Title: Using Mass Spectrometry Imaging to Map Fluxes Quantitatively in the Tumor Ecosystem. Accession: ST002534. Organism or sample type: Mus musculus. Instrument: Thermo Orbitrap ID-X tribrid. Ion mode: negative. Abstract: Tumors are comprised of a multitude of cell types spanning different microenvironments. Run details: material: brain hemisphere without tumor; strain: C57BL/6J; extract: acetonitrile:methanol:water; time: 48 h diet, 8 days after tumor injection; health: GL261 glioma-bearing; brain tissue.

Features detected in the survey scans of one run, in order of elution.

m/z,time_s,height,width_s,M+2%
233.030,517,3.3e3,15,-
227.202,517,2.9e3,9,-
154.062,517,2.8e3,22,-
117.019,517,2.8e3,13,-
448.898,517,2.7e3,7,-
637.830,517,2.6e3,15,-
263.041,517,2.4e3,9,-
189.040,517,2.2e3,7,-
87.045,517,2.0e3,11,-
143.108,517,1.9e3,11,-
102.020,517,1.9e3,17,-
567.882,517,1.9e3,13,-
124.040,517,1.9e3,11,-
174.966,517,1.9e3,9,-
116.983,517,1.7e3,17,-
116.928,519,2.7e4,27,-
157.123,519,6.0e3,88,-
111.009,519,3.9e3,21,-
118.918,519,3.5e3,11,-
87.003,519,3.2e3,27,-
625.855,519,1.8e3,19,-
374.866,522,3.8e3,61,-
221.026,522,2.4e3,10,-
96.009,522,1.8e3,8,-
212.059,524,3.8e3,10,-
702.843,524,2.3e3,15,-
86.975,526,3.3e4,25,-
205.035,526,1.1e4,10,-
96.960,526,1.1e4,25,-
175.960,526,9.4e3,13,-
138.935,526,7.2e3,8,-
92.022,526,6.1e3,14,-
91.031,526,5.6e3,14,-
88.988,526,5.4e3,23,-
210.052,526,2.7e3,8,-
116.035,526,2.3e3,21,-
115.040,526,2.2e3,23,-
211.056,526,2.1e3,8,-
209.049,526,2.0e3,8,-
116.072,526,1.9e3,19,-
117.019,528,1.6e4,10,-
161.009,528,1.3e4,10,-
520.971,528,3.8e3,12,-
172.001,528,3.7e3,14,-
121.041,528,3.2e3,23,-
189.004,528,2.6e3,14,-
91.040,528,2.4e3,15,-
345.009,530,3.4e4,12,-
93.001,530,2.5e4,10,-
341.999,530,1.2e4,12,-
338.989,530,1.2e4,12,29
520.975,530,5.1e3,8,-
344.005,530,5.1e3,12,-
525.022,530,2.8e3,8,-
159.894,530,2.6e3,15,-
131.035,530,2.2e3,15,-
156.895,530,2.1e3,12,-
96.009,530,2.1e3,13,-
251.041,532,1.0e4,14,-
175.960,532,1.0e4,12,-
343.002,532,5.4e3,12,-
75.962,532,4.4e3,19,-
162.893,532,4.1e3,15,-
549.845,532,2.0e3,47,-
517.965,532,1.9e3,10,-
207.051,534,6.0e3,12,-
83.025,534,5.3e3,15,-
93.019,534,4.6e3,29,-
160.893,534,3.3e3,17,-
117.928,534,2.0e3,11,-
154.062,534,1.8e3,63,-
75.009,536,4.6e3,21,-
77.970,536,2.8e3,44,-
93.009,536,2.1e3,25,-
203.020,536,1.9e3,13,-
124.040,536,1.8e3,17,-
115.022,536,1.8e3,12,-
232.537,538,1.0e4,11,-
376.023,538,5.6e3,11,-
471.099,538,5.2e3,11,-
373.013,538,3.8e3,11,-
469.092,538,3.4e3,9,-
372.010,538,3.1e3,11,-
111.009,538,2.9e3,13,-
642.047,538,2.7e3,10,-
107.934,538,2.2e3,10,-
466.081,540,1.1e4,11,-
232.035,540,6.8e3,11,-
140.983,540,6.5e3,8,-
235.045,540,6.5e3,11,-
92.022,540,5.6e3,10,-
91.031,540,5.0e3,8,-
234.042,540,4.5e3,9,-
443.928,540,4.1e3,9,-
169.985,540,3.1e3,9,-
233.540,540,3.0e3,11,-
374.016,540,2.6e3,11,-
231.031,540,2.1e3,10,-
351.311,540,2.0e3,15,-
640.039,540,2.0e3,8,-
166.975,540,1.8e3,9,-
115.040,540,1.8e3,34,-
646.057,540,1.7e3,9,-
93.001,542,2.8e4,13,-
267.962,542,2.1e4,11,-
264.952,542,1.2e4,11,17
194.906,542,1.2e4,25,-
465.076,542,8.5e3,13,-
234.543,542,7.4e3,9,-
158.950,542,7.0e3,40,-
464.075,542,5.8e3,8,-
471.097,542,5.3e3,15,-
470.093,542,5.2e3,11,-
100.986,542,4.9e3,19,-
231.533,542,3.8e3,11,-
468.087,542,3.7e3,9,-
375.020,542,2.9e3,13,-
440.916,542,2.5e3,11,-
179.056,542,2.2e3,13,-
463.070,542,1.8e3,10,-
116.072,542,1.8e3,32,-
94.980,543,3.1e4,17,-
237.025,543,1.5e4,13,-
320.978,543,5.9e3,11,-
87.009,543,5.1e3,56,-
267.036,543,2.8e3,11,-
189.004,543,2.6e3,13,-
159.985,543,2.4e3,11,-
162.982,543,2.4e3,36,-
179.029,543,2.2e3,8,-
608.879,543,1.9e3,31,-
476.002,543,1.9e3,13,-
496.943,543,1.7e3,8,-
91.021,545,2.5e4,9,-
116.927,545,6.0e3,8,-
85.030,545,4.1e3,67,-
163.025,545,3.7e3,11,-
454.022,545,3.4e3,15,-
154.947,545,3.3e3,8,-
177.022,545,2.5e3,9,-
134.036,545,2.5e3,9,-
394.885,545,2.2e3,19,-
178.026,545,2.2e3,9,-
612.760,545,2.1e3,11,-
74.025,545,2.1e3,9,-
651.970,545,1.9e3,11,-
132.029,545,1.8e3,11,-
96.960,547,5.6e3,15,-
88.988,547,4.8e3,36,-
102.056,547,4.2e3,23,-
173.009,547,3.7e3,15,-
629.987,547,3.5e3,15,-
129.019,547,3.0e3,46,-
176.019,547,2.1e3,9,-
124.040,547,2.0e3,13,-
278.057,547,1.9e3,11,-
196.926,547,1.9e3,38,-
96.009,547,1.9e3,8,-
593.076,547,1.9e3,9,-
653.932,547,1.9e3,15,-
585.049,549,7.4e3,11,9
75.962,549,4.3e3,17,-
117.929,549,3.8e3,34,-
579.029,549,2.4e3,9,-
87.003,549,2.4e3,42,-
116.035,549,1.7e3,19,-
86.975,551,3.1e4,27,-
521.982,551,1.0e4,11,7
133.014,551,9.0e3,31,-
89.024,551,8.9e3,15,-
99.926,551,7.1e3,15,-
83.025,551,6.0e3,19,-
237.008,551,5.5e3,9,-
100.986,551,5.2e3,23,-
117.929,551,4.1e3,17,-
105.936,551,4.0e3,9,-
144.975,551,2.8e3,29,-
272.888,551,2.6e3,17,-
527.001,551,2.1e3,11,-
244.871,551,1.9e3,29,-
276.880,551,1.8e3,19,-
158.925,551,1.7e3,13,-
114.934,551,1.7e3,21,-
521.986,553,8.9e3,9,8
95.980,555,8.0e3,38,-
90.971,555,4.5e3,40,-
168.991,555,4.0e3,10,-
256.872,555,3.2e3,21,-
96.009,555,2.5e3,15,-
91.040,555,2.4e3,11,-
111.009,555,2.1e3,31,-
338.989,557,1.1e4,13,-
105.936,559,4.5e3,12,-
351.311,559,4.3e3,13,-
94.979,559,3.7e3,12,-
117.019,559,2.7e3,10,-
403.832,559,2.2e3,12,-
192.023,559,2.2e3,62,-
193.026,559,2.2e3,13,-
74.991,559,1.9e3,40,-
